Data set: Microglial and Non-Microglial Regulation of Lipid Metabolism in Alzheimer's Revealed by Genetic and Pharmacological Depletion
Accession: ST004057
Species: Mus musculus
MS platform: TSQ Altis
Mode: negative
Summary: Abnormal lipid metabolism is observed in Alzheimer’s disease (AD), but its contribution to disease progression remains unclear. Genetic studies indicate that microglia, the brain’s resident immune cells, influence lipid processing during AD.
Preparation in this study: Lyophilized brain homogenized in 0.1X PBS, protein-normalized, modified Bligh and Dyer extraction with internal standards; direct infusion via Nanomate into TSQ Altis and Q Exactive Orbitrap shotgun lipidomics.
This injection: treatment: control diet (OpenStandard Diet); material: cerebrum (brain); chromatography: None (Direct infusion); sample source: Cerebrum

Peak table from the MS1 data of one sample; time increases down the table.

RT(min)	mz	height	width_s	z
0.05	744.6	3.1e4	4	-
0.05	784.4	2.0e4	4	-
0.05	517.8	1.2e4	6	-
0.05	624.9	1.2e4	12	-
0.07	838.0	2.3e4	7	-
0.07	850.6	1.8e4	8	-
0.07	619.2	1.4e4	3	-
0.07	508.0	7.1e3	4	-
0.08	746.0	1.3e4	9	-
0.08	553.7	1.1e4	4	-
0.08	655.1	1.1e4	11	-
0.08	550.2	9.6e3	8	-
0.08	731.9	7.5e3	6	-
0.08	663.6	7.4e3	3	-
0.10	995.8	9.8e3	6	-
0.12	740.4	1.9e4	4	-
0.12	518.8	1.4e4	10	-
0.12	848.1	9.7e3	7	-
0.12	580.8	9.1e3	12	-
0.12	541.9	8.8e3	6	-
0.13	974.0	1.4e4	8	-
0.13	921.1	1.0e4	6	-
0.13	955.1	1.0e4	7	-
0.13	512.2	9.3e3	8	-
0.13	790.0	9.1e3	7	-
0.13	543.1	8.6e3	5	-
0.13	672.0	7.9e3	9	-
0.13	587.1	7.2e3	10	-
0.15	621.9	1.9e4	4	-
0.15	962.1	1.4e4	9	-
0.15	535.0	1.3e4	6	-
0.15	594.8	1.2e4	10	-
0.15	787.8	1.1e4	7	-
0.15	809.3	9.8e3	7	-
0.15	913.0	9.6e3	6	-
0.15	586.1	8.1e3	4	-
0.15	766.0	5.7e3	4	-
0.17	934.0	2.1e4	7	-
0.17	820.2	1.8e4	6	-
0.17	504.0	1.7e4	4	-
0.17	506.9	1.1e4	4	-
0.18	936.0	1.9e4	9	-
0.18	945.1	1.8e4	8	-
0.18	999.4	1.5e4	5	-
0.18	839.1	1.5e4	8	-
0.18	645.1	9.0e3	4	-
0.20	954.4	2.5e4	9	1
0.20	859.4	2.5e4	5	-
0.20	899.5	2.5e4	6	-
0.20	990.6	2.2e4	5	-
0.20	870.1	1.8e4	9	-
0.20	757.1	1.4e4	10	-
0.22	779.1	3.1e4	7	-
0.22	702.0	2.9e4	4	-
0.22	891.9	2.6e4	5	-
0.22	903.3	2.4e4	14	-
0.22	983.4	2.1e4	6	-
0.22	909.0	2.1e4	17	-
0.22	808.1	2.0e4	5	-
0.22	984.9	1.9e4	7	-
0.22	982.0	1.8e4	20	-
0.22	650.0	1.6e4	7	-
0.22	578.1	1.2e4	12	-
0.22	531.8	9.4e3	9	-
0.22	978.9	8.0e3	8	-
0.23	723.3	3.6e4	4	-
0.23	986.8	3.4e4	7	-
0.23	847.6	2.7e4	22	-
0.23	880.4	2.7e4	6	-
0.23	919.2	2.6e4	14	-
0.23	817.5	2.6e4	18	-
0.23	800.8	2.5e4	7	-
0.23	761.1	2.5e4	6	-
0.23	584.3	2.4e4	9	-
0.23	956.5	2.4e4	13	-
0.23	908.3	2.3e4	9	-
0.23	913.4	2.3e4	9	-
0.23	964.5	2.3e4	4	-
0.23	527.4	1.9e4	7	-
0.23	533.2	1.9e4	5	-
0.23	596.1	1.9e4	7	-
0.23	875.1	1.8e4	8	-
0.23	997.7	1.8e4	6	-
0.23	514.9	1.5e4	4	-
0.23	658.1	1.5e4	9	-
0.23	649.0	1.4e4	9	-
0.23	657.2	1.4e4	7	-
0.23	877.0	1.3e4	7	-
0.23	548.2	1.3e4	5	-
0.23	516.6	1.3e4	7	-
0.23	928.0	1.1e4	5	-
0.25	797.2	5.1e4	6	-
0.25	838.5	4.2e4	32	-
0.25	906.5	4.0e4	8	-
0.25	883.5	3.5e4	18	-
0.25	600.5	3.4e4	6	-
0.25	863.3	3.3e4	7	1
0.25	736.5	3.1e4	13	-
0.25	854.1	2.9e4	8	-
0.25	823.9	2.9e4	9	-
